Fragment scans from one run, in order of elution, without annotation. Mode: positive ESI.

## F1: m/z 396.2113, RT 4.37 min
strong (20-100%) at m/z 183.1490,229.1549,235.1001,258.0594,325.1398,326.1411,353.1347.
medium (5-20%) at m/z 240.0536,257.1281,330.6657.

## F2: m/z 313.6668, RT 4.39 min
strong (20-100%) at m/z 116.0702,273.1341,301.1263.
medium (5-20%) at m/z 188.0451,205.0750,206.0593,211.1404,231.1275,274.1375,302.1320.

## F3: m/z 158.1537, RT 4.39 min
strong (20-100%) at m/z 158.1502.
medium (5-20%) at m/z 111.0611,153.9749.

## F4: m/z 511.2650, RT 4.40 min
strong (20-100%) at m/z 116.0691,171.1490,183.1456,211.1483,213.0585,219.1161,229.1541,231.1269,245.1063,301.1012.

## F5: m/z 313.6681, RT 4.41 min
strong (20-100%) at m/z 116.0709,273.1356,301.1263.
medium (5-20%) at m/z 117.0726,166.1227,183.1466,188.0442,206.0562,231.1215,274.1396.

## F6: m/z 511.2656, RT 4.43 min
strong (20-100%) at m/z 171.1482,227.1131,229.1469,245.1156,344.1332.
medium (5-20%) at m/z 116.0709,120.0850,199.1356,300.1341,342.1832.

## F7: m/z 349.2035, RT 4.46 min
strong (20-100%) at m/z 155.0574,229.1548,231.1157,232.1256,259.1161.
medium (5-20%) at m/z 86.0963,165.0234,231.0675,270.0335,280.1467.

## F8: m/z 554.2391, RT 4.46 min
strong (20-100%) at m/z 264.1128,292.1079,293.1127.
medium (5-20%) at m/z 213.0641,229.1534,230.1034,262.1007,265.1080,295.1679,552.3699.

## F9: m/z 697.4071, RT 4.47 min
strong (20-100%) at m/z 183.1482,185.0787,229.1539,231.1224,244.1309,259.1193,326.2045,439.2840,441.2451,469.2476.

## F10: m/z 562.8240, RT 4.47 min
strong (20-100%) at m/z 116.0691,118.0893,166.0890,199.1426,227.1030,229.1520,245.1179,247.1237,344.1798,427.2712.

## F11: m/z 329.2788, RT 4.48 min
strong (20-100%) at m/z 129.0829,129.1097,169.1459,175.1063,197.0627,244.1259,245.1188,246.1333,266.1239,282.1910.

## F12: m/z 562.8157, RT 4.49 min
strong (20-100%) at m/z 117.0597,200.1276,217.1386,219.1668,245.1301,342.1698,344.1804,350.1748,415.1723,455.2184.

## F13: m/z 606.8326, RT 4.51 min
strong (20-100%) at m/z 217.1284,342.1793,344.1832,345.1773,583.3245.
medium (5-20%) at m/z 181.0928,227.0986,259.1829,455.2479,455.2810.

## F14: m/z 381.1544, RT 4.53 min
strong (20-100%) at m/z 381.1538.
medium (5-20%) at m/z 105.0330,231.1188.
weak (0-5%) at m/z 206.0498,232.1332,246.1486,268.0646,273.0933,280.1442,344.1767.

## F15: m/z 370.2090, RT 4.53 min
strong (20-100%) at m/z 188.0426,206.0573,229.1527,273.1328,301.1311.
medium (5-20%) at m/z 178.0624,183.1452,211.1467,230.1604,274.1396.

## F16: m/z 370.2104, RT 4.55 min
strong (20-100%) at m/z 183.1466,229.1540,273.1317,301.1301.
medium (5-20%) at m/z 116.0724,179.0690,188.0432,206.0536,230.1587,274.1393.

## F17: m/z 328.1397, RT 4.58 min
strong (20-100%) at m/z 154.1608,202.0997,229.0922,232.1130,244.1284,257.1171,259.1159,265.1669,298.1216,328.1358.

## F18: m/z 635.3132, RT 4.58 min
strong (20-100%) at m/z 116.0700,229.1600,233.1324,337.1905,357.1825,358.1828,492.2493,520.2504.
medium (5-20%) at m/z 439.2845,443.2720.

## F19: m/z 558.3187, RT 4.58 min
strong (20-100%) at m/z 116.0680,200.8851,215.1252,229.1542,245.1244,270.1151,295.1675,360.1916,361.1933.
medium (5-20%) at m/z 257.0514.

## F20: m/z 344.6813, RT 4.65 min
strong (20-100%) at m/z 86.1001,116.0704,213.0880,222.0697,223.0673,240.0768,251.1539,268.0742,335.1521,336.1532.

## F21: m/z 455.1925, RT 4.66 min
strong (20-100%) at m/z 167.0525,215.1413,218.1110,256.2532,280.1434,281.1506,308.1370,324.0877,447.1606,455.1889.

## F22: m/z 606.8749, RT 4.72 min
strong (20-100%) at m/z 132.1059,228.1354,260.1969,274.0840,326.2078,341.2162,359.1672,387.1728,426.3177,500.2541.

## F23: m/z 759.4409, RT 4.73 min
strong (20-100%) at m/z 204.1360,217.1358,227.1040,231.0813,245.1277,344.1807,345.1895,346.1036,473.2848,588.3079.

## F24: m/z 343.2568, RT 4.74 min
strong (20-100%) at m/z 129.1027,175.1076,326.1944,343.2534.
medium (5-20%) at m/z 112.0717,116.0680,157.0935,169.0333,212.1612,243.1369.

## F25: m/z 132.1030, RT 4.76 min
strong (20-100%) at m/z 86.0957,132.1044.
weak (0-5%) at m/z 114.0745.

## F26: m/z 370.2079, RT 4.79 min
strong (20-100%) at m/z 229.1531,273.1348,301.1299.
medium (5-20%) at m/z 132.0915,183.1438,188.0477,197.1275,217.0706,230.1482,273.1077.

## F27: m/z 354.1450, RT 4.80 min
strong (20-100%) at m/z 154.0699,175.0965,182.0270,182.0735,213.1007,227.0835,251.1076,255.0735,289.1162,331.2111.

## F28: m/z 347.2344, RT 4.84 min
strong (20-100%) at m/z 200.1611.
medium (5-20%) at m/z 107.0572,201.0426,201.1695,219.1063,234.1528,240.0637,251.1483,300.8122,313.2179.

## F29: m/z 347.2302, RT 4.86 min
strong (20-100%) at m/z 200.1639.
medium (5-20%) at m/z 98.0532,116.0678,214.0871,235.1177,251.1477,287.1816,290.0408,307.2376,345.1791.

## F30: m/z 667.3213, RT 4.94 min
strong (20-100%) at m/z 264.1140,292.1079.
medium (5-20%) at m/z 293.1121.
weak (0-5%) at m/z 185.0414,185.0683,195.0546,213.0480,213.0664,265.1136,294.1029.

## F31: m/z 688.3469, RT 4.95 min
strong (20-100%) at m/z 183.1485,211.1438,268.0715,326.2065,335.1509,363.1441,573.2857,688.3453.
medium (5-20%) at m/z 250.0640,460.1975.

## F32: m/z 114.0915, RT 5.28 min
strong (20-100%) at m/z 114.0407,114.0928.
medium (5-20%) at m/z 114.3267.

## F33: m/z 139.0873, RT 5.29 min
strong (20-100%) at m/z 139.0886.
medium (5-20%) at m/z 109.0757.
weak (0-5%) at m/z 122.0769.

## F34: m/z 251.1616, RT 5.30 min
strong (20-100%) at m/z 251.1645.
medium (5-20%) at m/z 229.0312.

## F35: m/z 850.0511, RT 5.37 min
strong (20-100%) at m/z 808.0049,808.9983,850.0389.
medium (5-20%) at m/z 451.9536,471.9549,563.9619,635.9749,675.9810,807.8961,809.9771.

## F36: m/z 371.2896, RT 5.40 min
strong (20-100%) at m/z 112.0732,129.1035,175.1064,353.2697.
medium (5-20%) at m/z 95.0844,164.9360,176.0976,212.1225,239.0598,240.1798.

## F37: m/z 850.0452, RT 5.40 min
strong (20-100%) at m/z 807.9999,850.0433.
medium (5-20%) at m/z 237.9486,308.9604,371.1207,425.2109,807.8500,807.9188,808.9669,809.0112.

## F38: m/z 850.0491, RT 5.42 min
strong (20-100%) at m/z 807.9974,850.0453.
medium (5-20%) at m/z 227.9270,237.9155,249.9066,543.9680,563.9492,655.9695,675.9828,809.0027.

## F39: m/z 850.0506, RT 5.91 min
strong (20-100%) at m/z 431.9462,543.9597,563.9729,807.9145,807.9936,808.9984,850.0464.
medium (5-20%) at m/z 230.1191,319.9071,319.9355.

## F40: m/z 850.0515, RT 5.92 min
strong (20-100%) at m/z 807.9935,809.0148,850.0458.
medium (5-20%) at m/z 245.9370,265.0186,299.9243,543.9630,675.9845,807.8891,808.9628.

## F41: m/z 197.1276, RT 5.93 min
strong (20-100%) at m/z 197.1255.
medium (5-20%) at m/z 169.1322.
weak (0-5%) at m/z 115.9440,151.1330,169.8157.

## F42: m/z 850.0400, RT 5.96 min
strong (20-100%) at m/z 808.0020.
medium (5-20%) at m/z 194.9748,227.9247,276.1613,319.9315,370.9703,655.9754,675.9594,808.9620,810.0303.

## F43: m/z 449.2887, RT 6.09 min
strong (20-100%) at m/z 449.2875.
medium (5-20%) at m/z 86.1004,217.1316,270.8164,304.1692,338.1396,397.1187,401.0502,432.2508,446.3076.

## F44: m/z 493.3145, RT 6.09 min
strong (20-100%) at m/z 493.3152.
medium (5-20%) at m/z 139.0876,202.0583,229.1082,229.1508,243.1348,287.1294,404.2610,491.2951,491.3480.

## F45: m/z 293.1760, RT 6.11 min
strong (20-100%) at m/z 181.0438,203.1096,237.1110,293.1782.
medium (5-20%) at m/z 159.1118,161.0990,162.1089,209.1086,251.1042,291.1924.

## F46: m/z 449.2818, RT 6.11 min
strong (20-100%) at m/z 191.1739,229.1552,260.1202,315.1579,351.1573,358.9146,369.2403,392.7314,394.0988,447.2853.

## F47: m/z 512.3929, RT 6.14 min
strong (20-100%) at m/z 86.0954,129.0995,189.0907,201.1213,226.1205,229.1118,255.2321,258.1465,312.2891,313.2622.

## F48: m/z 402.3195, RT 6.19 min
strong (20-100%) at m/z 146.0770,313.2724,314.2774,402.3237.
medium (5-20%) at m/z 282.2692,300.1737,341.2671,342.2566,384.2858,384.3166.

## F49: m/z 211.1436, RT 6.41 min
strong (20-100%) at m/z 211.1480.
medium (5-20%) at m/z 210.1766,211.0906.

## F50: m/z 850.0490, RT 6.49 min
strong (20-100%) at m/z 228.9451,242.9565,319.9339,675.9740,807.8796,807.9987,809.0114,850.0430.
medium (5-20%) at m/z 282.1790,340.2255.

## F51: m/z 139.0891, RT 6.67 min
strong (20-100%) at m/z 121.0752,139.0872.

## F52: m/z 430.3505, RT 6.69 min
strong (20-100%) at m/z 341.3095,412.3396,430.3547.
medium (5-20%) at m/z 147.0857,251.0739,341.2094,342.2928,370.3106,409.7645,411.2759.

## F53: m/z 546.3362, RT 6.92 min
strong (20-100%) at m/z 263.0416,319.1067,375.1697,376.1758,487.2951,488.2997.
medium (5-20%) at m/z 371.9842,431.2202,432.2461,509.2769.

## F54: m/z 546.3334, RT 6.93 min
strong (20-100%) at m/z 263.0492,319.1107,375.0933,375.1624,431.2257,487.3030,488.3081.
medium (5-20%) at m/z 320.1329,376.1807,431.2553.

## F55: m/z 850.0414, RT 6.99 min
strong (20-100%) at m/z 543.9570,675.9824,807.9926,850.0396.
medium (5-20%) at m/z 431.9264,451.9452,477.1361,807.8445,807.9129,808.9868.

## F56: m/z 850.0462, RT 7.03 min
strong (20-100%) at m/z 675.9839,807.9955,809.0020.
medium (5-20%) at m/z 129.0894,187.1454,233.1744,233.9117,234.9776,360.9169,509.2832.

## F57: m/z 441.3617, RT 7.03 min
strong (20-100%) at m/z 175.1018,269.1773,441.3604.
medium (5-20%) at m/z 112.0709,354.9422,382.3338,394.3089,399.1600,401.8925,423.3656.

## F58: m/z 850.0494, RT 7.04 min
strong (20-100%) at m/z 359.9522,807.9933,808.9951,850.0610.
medium (5-20%) at m/z 186.0970,299.9334,302.1219,417.1424,429.2880,664.8824.

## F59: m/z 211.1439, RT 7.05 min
strong (20-100%) at m/z 183.1509,211.1466.
medium (5-20%) at m/z 96.0874,159.9915.

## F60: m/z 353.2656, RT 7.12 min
strong (20-100%) at m/z 353.2609.
medium (5-20%) at m/z 135.0793,331.2834,331.3051,332.2972.

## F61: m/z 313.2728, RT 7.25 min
strong (20-100%) at m/z 173.1616,215.1320,239.1545,257.1645,258.2545,268.0890,311.2976.

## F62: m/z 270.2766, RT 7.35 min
strong (20-100%) at m/z 270.2737.
medium (5-20%) at m/z 97.1014,169.0783,173.9492,212.9552,251.9476,252.2325,255.2016.

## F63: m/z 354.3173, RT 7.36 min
strong (20-100%) at m/z 331.2984.
medium (5-20%) at m/z 117.0773,147.1100,251.2633,272.1011,281.8532,313.2827,322.2790,332.2987,349.3136.

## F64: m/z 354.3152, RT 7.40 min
strong (20-100%) at m/z 158.9168,206.1919,331.3043,332.3309,333.2983,334.3282,338.3075,348.9638,349.3125,354.3110.

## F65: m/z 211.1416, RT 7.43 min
strong (20-100%) at m/z 183.1515.

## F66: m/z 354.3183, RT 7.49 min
strong (20-100%) at m/z 149.1105,354.3142.
medium (5-20%) at m/z 164.9269,165.0867,261.0428,296.1623,307.8638,313.2443,331.3018,332.3015.

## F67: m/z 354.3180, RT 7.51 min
strong (20-100%) at m/z 296.1615,313.2883,320.3066,331.2292,331.3009,332.3187.
medium (5-20%) at m/z 87.0199,147.0724,205.1987,274.8312.

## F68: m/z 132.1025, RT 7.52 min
strong (20-100%) at m/z 132.1028.
medium (5-20%) at m/z 86.0924.

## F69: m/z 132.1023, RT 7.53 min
strong (20-100%) at m/z 86.0940,132.1042.
medium (5-20%) at m/z 103.9514.

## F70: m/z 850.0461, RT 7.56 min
strong (20-100%) at m/z 807.9927,808.9908,850.0462.
medium (5-20%) at m/z 201.1289,299.9218,337.9507,363.0077,481.4236,543.9810,675.9814.

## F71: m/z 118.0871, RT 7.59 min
strong (20-100%) at m/z 118.0861.
medium (5-20%) at m/z 82.5277.

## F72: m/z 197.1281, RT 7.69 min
strong (20-100%) at m/z 197.1308.
medium (5-20%) at m/z 91.0494,169.1221,172.9792.

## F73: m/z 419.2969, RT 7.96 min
strong (20-100%) at m/z 301.1149.
medium (5-20%) at m/z 95.0844,96.0893,97.1029,109.1006,129.0987,186.1073,239.2407,299.2625,313.2766.

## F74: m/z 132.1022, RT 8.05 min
strong (20-100%) at m/z 132.1024.
medium (5-20%) at m/z 86.0954.

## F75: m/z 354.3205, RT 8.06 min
strong (20-100%) at m/z 331.2981,354.3185.
medium (5-20%) at m/z 89.0416,95.0169,98.0642,99.0603,135.0799,203.1819,313.2926,331.2615.

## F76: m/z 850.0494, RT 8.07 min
strong (20-100%) at m/z 543.9673,807.9871,850.0452.
medium (5-20%) at m/z 122.0632,314.8660,348.2135,415.1916,563.9619,696.0078,808.9973.

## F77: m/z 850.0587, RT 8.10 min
strong (20-100%) at m/z 676.9863,808.0059,809.0109,850.0583.
medium (5-20%) at m/z 300.9436,370.9662,383.2475,563.9590,675.9921,808.9216.

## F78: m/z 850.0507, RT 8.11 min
strong (20-100%) at m/z 675.9853,808.0023,809.0051,850.0464.
medium (5-20%) at m/z 248.9167,272.9150,426.7902,431.9527,675.9247,696.9860.

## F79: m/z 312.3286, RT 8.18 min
strong (20-100%) at m/z 312.3329.
medium (5-20%) at m/z 154.0891,237.0849,254.2408.
weak (0-5%) at m/z 210.1248.

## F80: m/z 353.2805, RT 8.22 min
strong (20-100%) at m/z 117.0747,147.0666,148.0551,182.8605,251.2887,285.2580,303.0854,313.2992,331.3055,332.3005.

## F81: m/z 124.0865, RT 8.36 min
strong (20-100%) at m/z 124.0874.
medium (5-20%) at m/z 123.0951,123.9642,124.0494,124.0624.

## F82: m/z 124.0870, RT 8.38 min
strong (20-100%) at m/z 123.0966,123.9606,124.0882.
medium (5-20%) at m/z 124.1417.

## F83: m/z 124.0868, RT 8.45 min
strong (20-100%) at m/z 124.0852.
weak (0-5%) at m/z 101.4457.

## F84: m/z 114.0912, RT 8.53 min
strong (20-100%) at m/z 114.0906.
weak (0-5%) at m/z 96.1808.

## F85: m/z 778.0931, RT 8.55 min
strong (20-100%) at m/z 135.1042,449.9449,693.9898,736.0345,778.0873.
medium (5-20%) at m/z 449.9698,469.9628,561.9682,667.1962,693.8071.

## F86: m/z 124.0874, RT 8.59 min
strong (20-100%) at m/z 124.0863.
weak (0-5%) at m/z 102.0646.

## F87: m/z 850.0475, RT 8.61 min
strong (20-100%) at m/z 808.0032,808.9969,850.0543.
medium (5-20%) at m/z 158.1333,377.1923,407.2715,484.3603,543.9625,583.9747,635.9604.

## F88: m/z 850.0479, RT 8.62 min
strong (20-100%) at m/z 808.0065,850.0470.
medium (5-20%) at m/z 258.9602,319.9305,411.9509,563.9711,655.9620,675.9656,807.8985,808.9956.

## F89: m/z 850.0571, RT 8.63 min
strong (20-100%) at m/z 808.0063,809.0084.
medium (5-20%) at m/z 190.9073,269.8759,368.9781,391.9752,431.9339,675.9783,707.4110,807.9206.

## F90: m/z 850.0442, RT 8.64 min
strong (20-100%) at m/z 808.0037,850.0509.
medium (5-20%) at m/z 227.9292,247.0129,368.9464,471.9626,655.9742,675.9366,675.9799,808.9709.

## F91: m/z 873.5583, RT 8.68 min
strong (20-100%) at m/z 617.3279,873.5521.
medium (5-20%) at m/z 271.2241,313.2601,314.2777,405.1430,510.4509,618.3228,659.3521,660.3461.

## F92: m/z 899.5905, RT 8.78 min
strong (20-100%) at m/z 219.1741,220.1716,899.5922.
medium (5-20%) at m/z 221.1817,259.1637,297.2505,472.2443,597.5365,886.6364,897.5368.

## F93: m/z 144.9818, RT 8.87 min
strong (20-100%) at m/z 121.9659,131.9663,144.9857.
weak (0-5%) at m/z 121.9307.

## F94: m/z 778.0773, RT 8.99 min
strong (20-100%) at m/z 261.1742,449.9556,693.9827,694.0185,736.0299,778.0687.
medium (5-20%) at m/z 135.1024,208.9255,219.1112,339.1979.

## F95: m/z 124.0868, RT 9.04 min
strong (20-100%) at m/z 124.0849.
medium (5-20%) at m/z 120.2155.

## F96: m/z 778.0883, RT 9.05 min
strong (20-100%) at m/z 114.0896,663.4589,693.9963,695.0032,736.0409,778.0892.
medium (5-20%) at m/z 117.0951,297.9419,408.9975,608.3979.

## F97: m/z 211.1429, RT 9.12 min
strong (20-100%) at m/z 211.1405.
medium (5-20%) at m/z 114.0888,183.1388.

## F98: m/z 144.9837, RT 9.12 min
strong (20-100%) at m/z 121.9617,144.9807.
medium (5-20%) at m/z 103.9548,122.9630.

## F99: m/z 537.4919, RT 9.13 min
strong (20-100%) at m/z 537.4898.
medium (5-20%) at m/z 95.0842,101.0927,124.0960,170.0131,207.2044,239.2429,281.2932,282.2867,535.3706.

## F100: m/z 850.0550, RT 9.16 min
strong (20-100%) at m/z 808.0059,809.0067.
medium (5-20%) at m/z 175.1299,187.0901,320.9241,358.9469,451.9590,563.9825,675.9794,685.2834.

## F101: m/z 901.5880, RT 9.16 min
strong (20-100%) at m/z 901.5871.
medium (5-20%) at m/z 209.1891,299.2632,300.2691,313.2741,421.1418,617.2852,618.3136,645.3394,687.3848.

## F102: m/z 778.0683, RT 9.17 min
strong (20-100%) at m/z 124.0854,301.0594,317.9417,337.9269,356.0774,359.1735,449.9565,690.3743,694.0002,736.0317.

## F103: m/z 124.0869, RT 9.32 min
strong (20-100%) at m/z 124.0867.
medium (5-20%) at m/z 124.0598.
weak (0-5%) at m/z 123.0937.

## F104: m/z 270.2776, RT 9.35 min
strong (20-100%) at m/z 270.2807.
medium (5-20%) at m/z 236.1454.

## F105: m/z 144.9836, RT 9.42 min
strong (20-100%) at m/z 121.9635.
medium (5-20%) at m/z 103.9574,122.9722,131.9588,132.9704.

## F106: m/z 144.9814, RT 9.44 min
strong (20-100%) at m/z 121.9670,144.9849.

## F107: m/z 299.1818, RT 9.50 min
strong (20-100%) at m/z 299.1818.
medium (5-20%) at m/z 198.0864,253.1713,293.9894.

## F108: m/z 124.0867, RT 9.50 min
strong (20-100%) at m/z 124.0655,124.0878.
medium (5-20%) at m/z 123.0764,124.0338.

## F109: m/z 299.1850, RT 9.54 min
strong (20-100%) at m/z 299.1859.
medium (5-20%) at m/z 240.0434,253.1605,255.1583,297.1950.

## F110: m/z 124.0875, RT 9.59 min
strong (20-100%) at m/z 124.0709,124.0885.
medium (5-20%) at m/z 123.0906.
weak (0-5%) at m/z 124.3078,124.4574.

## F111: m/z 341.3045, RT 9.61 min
strong (20-100%) at m/z 341.3047.
medium (5-20%) at m/z 89.0557,97.1048,103.0776,282.1379,283.1551,322.1854.
weak (0-5%) at m/z 339.3395.

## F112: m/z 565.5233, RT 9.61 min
strong (20-100%) at m/z 95.0846,310.3091,565.5183.
medium (5-20%) at m/z 113.1383,282.1901,282.2774,299.3064,311.3246,453.4008,467.3900.

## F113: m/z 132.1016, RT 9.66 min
strong (20-100%) at m/z 86.0947,132.0987.
medium (5-20%) at m/z 121.9639.

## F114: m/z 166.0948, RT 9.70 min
strong (20-100%) at m/z 133.9538,166.0952.

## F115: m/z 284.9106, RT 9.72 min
strong (20-100%) at m/z 261.8386,261.8953,262.9023,263.8866,279.9060,280.9077,281.9023.
medium (5-20%) at m/z 147.1130,239.1074,251.1712.

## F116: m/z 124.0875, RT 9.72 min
strong (20-100%) at m/z 124.0880.
medium (5-20%) at m/z 123.9976.
weak (0-5%) at m/z 124.2991.

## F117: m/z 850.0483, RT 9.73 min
strong (20-100%) at m/z 807.9542,808.0144,809.0122,850.0495.
medium (5-20%) at m/z 135.1025,245.9393,248.9242,372.0832,445.1125,503.9558.

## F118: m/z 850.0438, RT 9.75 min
strong (20-100%) at m/z 245.9382,675.9799,808.0035,809.0111,809.9965,850.0409.
medium (5-20%) at m/z 248.9166,319.9321,359.9325,807.8768.

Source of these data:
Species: Staphylococcus epidermidis
Mass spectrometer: maXis
Material: bacterial culture supernatant extract
Medium: Tryptic Soy Broth
Extract: methanol
Setting: healthy human skin isolate
Dataset: Staphylococcus healthy skin isolates
